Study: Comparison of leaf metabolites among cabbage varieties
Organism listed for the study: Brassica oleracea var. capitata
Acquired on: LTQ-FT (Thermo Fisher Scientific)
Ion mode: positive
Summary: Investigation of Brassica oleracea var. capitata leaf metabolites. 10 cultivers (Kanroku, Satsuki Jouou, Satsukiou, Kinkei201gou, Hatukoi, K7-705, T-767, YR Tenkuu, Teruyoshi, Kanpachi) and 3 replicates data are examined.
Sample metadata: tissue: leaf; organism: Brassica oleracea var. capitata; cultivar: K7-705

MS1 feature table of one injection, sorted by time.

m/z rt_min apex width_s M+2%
309.001 56.48 3.4e4 12 -
818.898 56.48 2.8e4 4 -
1080.223 56.48 2.0e4 13 -
821.409 56.48 1.8e4 16 -
267.945 56.48 1.4e4 9 -
611.263 56.48 1.4e4 10 -
610.317 56.48 9.2e3 12 -
380.032 56.51 4.3e4 10 -
834.410 56.51 4.2e4 16 -
811.342 56.51 2.6e4 16 -
811.459 56.51 2.2e4 22 -
1124.723 56.51 1.5e4 7 -
810.477 56.51 1.5e4 22 -
306.981 56.51 9.7e3 13 -
235.183 56.53 3.9e4 16 -
269.948 56.58 3.2e4 10 -
1336.878 56.58 1.5e4 19 -
378.025 56.58 1.3e4 18 -
1123.056 56.58 1.3e4 9 -
1103.780 56.58 9.4e3 6 -
810.841 56.61 5.5e4 16 -
1362.270 56.61 4.8e4 16 -
1123.651 56.61 4.0e4 9 -
657.266 56.61 3.2e4 19 -
640.288 56.61 2.8e4 15 -
309.986 56.61 2.5e4 12 -
608.267 56.61 1.6e4 15 -
553.597 56.61 1.1e4 12 -
309.981 56.61 8.5e3 13 -
1217.475 56.61 7.7e3 15 -
1115.559 56.63 4.6e4 16 -
818.398 56.63 4.0e4 16 -
570.828 56.63 4.0e4 15 -
1495.743 56.63 3.1e4 13 -
1080.892 56.63 2.9e4 12 -
818.370 56.63 2.5e4 10 -
265.952 56.63 2.0e4 12 -
1115.022 56.63 1.3e4 7 -
1218.524 56.63 1.0e4 9 -
265.948 56.65 1.1e4 25 -
223.582 56.65 7.9e3 10 -
308.006 56.68 5.8e4 15 88
834.912 56.68 4.8e4 16 -
608.275 56.68 3.9e4 10 -
579.271 56.68 3.8e4 12 -
570.326 56.68 3.3e4 16 -
626.345 56.68 3.1e4 10 -
609.229 56.68 3.1e4 15 -
313.992 56.68 3.0e4 12 -
497.747 56.68 2.4e4 16 -
1081.225 56.68 2.0e4 9 -
309.986 56.68 2.0e4 4 -
611.267 56.68 1.9e4 10 -
613.276 56.68 1.7e4 18 -
1101.557 56.68 1.5e4 16 -
310.996 56.68 1.4e4 16 -
235.173 56.68 1.2e4 16 -
1218.463 56.68 9.9e3 7 -
1118.653 56.68 9.5e3 19 -
1361.155 56.68 9.0e3 10 -
810.956 56.78 5.7e4 6 -
307.989 56.78 4.8e4 6 -
534.938 56.78 4.1e4 19 -
819.917 56.78 2.9e4 7 -
811.943 56.78 2.1e4 15 -
812.921 56.78 2.0e4 16 -
376.043 56.78 1.9e4 38 -
641.288 56.78 1.9e4 10 -
308.977 56.78 1.8e4 7 -
809.411 56.78 1.3e4 18 -
